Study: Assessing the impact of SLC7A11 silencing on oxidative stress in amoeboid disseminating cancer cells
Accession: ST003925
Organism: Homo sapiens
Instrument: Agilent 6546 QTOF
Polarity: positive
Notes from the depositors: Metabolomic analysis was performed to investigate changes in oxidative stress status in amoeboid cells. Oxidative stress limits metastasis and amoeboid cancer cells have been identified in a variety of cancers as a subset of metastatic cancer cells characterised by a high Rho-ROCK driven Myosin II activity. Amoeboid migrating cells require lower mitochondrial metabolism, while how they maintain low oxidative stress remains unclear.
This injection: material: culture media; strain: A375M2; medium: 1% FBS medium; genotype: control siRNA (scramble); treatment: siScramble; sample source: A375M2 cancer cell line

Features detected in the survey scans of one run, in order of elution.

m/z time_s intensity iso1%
335.103 516 9.1e3 -
509.136 516 8.9e3 -
537.131 516 8.7e3 -
438.193 516 7.8e3 -
244.116 516 7.4e3 -
476.202 516 7.3e3 -
110.059 516 7.3e3 -
198.111 516 7.0e3 -
1089.178 516 6.4e3 -
182.050 516 6.3e3 -
434.123 516 6.2e3 74
1105.134 516 6.2e3 44
156.079 517 3.2e4 -
176.969 517 2.7e4 -
202.084 517 2.4e4 -
585.369 517 1.5e4 -
428.825 517 1.4e4 -
468.111 517 1.3e4 -
170.079 517 9.6e3 -
791.216 517 6.4e3 -
249.155 518 2.4e4 20
116.940 518 2.1e4 -
298.868 518 8.7e3 -
524.153 518 7.1e3 -
252.863 520 1.0e4 -
412.859 521 1.7e4 -
431.105 521 1.3e4 -
672.028 521 1.1e4 -
455.940 521 7.4e3 -
604.143 521 7.0e3 -
613.012 521 6.7e3 -
502.084 521 6.2e3 -
399.104 522 3.8e4 -
284.008 522 3.5e4 22
109.012 522 3.0e4 16
152.054 522 2.0e4 -
631.158 522 2.0e4 24
164.000 522 1.9e4 -
166.016 522 1.6e4 -
164.088 522 1.6e4 -
122.044 522 1.6e4 16
377.993 522 1.5e4 23
358.002 522 1.5e4 -
242.914 522 1.5e4 -
150.039 522 1.5e4 -
120.011 522 1.4e4 -
615.179 522 1.4e4 44
276.019 522 1.2e4 40
124.060 522 1.1e4 -
742.971 522 1.1e4 -
138.021 522 1.1e4 -
246.024 522 1.1e4 -
585.898 522 1.0e4 -
202.923 522 1.0e4 -
434.842 522 9.1e3 -
569.930 522 8.6e3 -
122.026 522 8.6e3 -
136.006 522 8.1e3 -
680.101 522 8.1e3 -
515.073 522 7.7e3 -
591.912 522 7.3e3 -
310.018 522 7.2e3 -
110.974 522 7.0e3 -
258.003 522 6.6e3 -
383.126 522 6.0e3 -
353.978 523 4.5e4 11
356.011 523 3.9e4 22
135.969 523 3.5e4 -
181.073 523 2.5e4 -
140.069 523 1.9e4 -
152.037 523 1.3e4 -
198.059 523 9.9e3 -
338.001 523 9.7e3 23
547.951 523 8.4e3 -
442.143 523 7.4e3 -
529.060 523 7.1e3 -
375.982 523 7.0e3 -
353.099 523 6.6e3 -
387.961 523 6.0e3 -
410.166 524 3.4e4 18
249.059 524 2.6e4 -
122.070 524 2.2e4 -
771.096 524 9.8e3 -
634.073 524 8.2e3 -
598.051 524 7.6e3 -
826.009 524 7.6e3 -
293.994 524 7.2e3 -
755.118 524 6.9e3 -
384.137 525 4.2e4 36
541.209 525 1.8e4 44
562.088 525 1.4e4 -
614.024 525 1.0e4 -
416.086 525 8.0e3 -
821.027 525 6.0e3 -
410.185 526 2.7e4 19
557.187 526 1.4e4 33
243.050 526 1.2e4 -
635.241 526 1.0e4 58
576.077 526 1.0e4 33
588.225 526 9.0e3 46
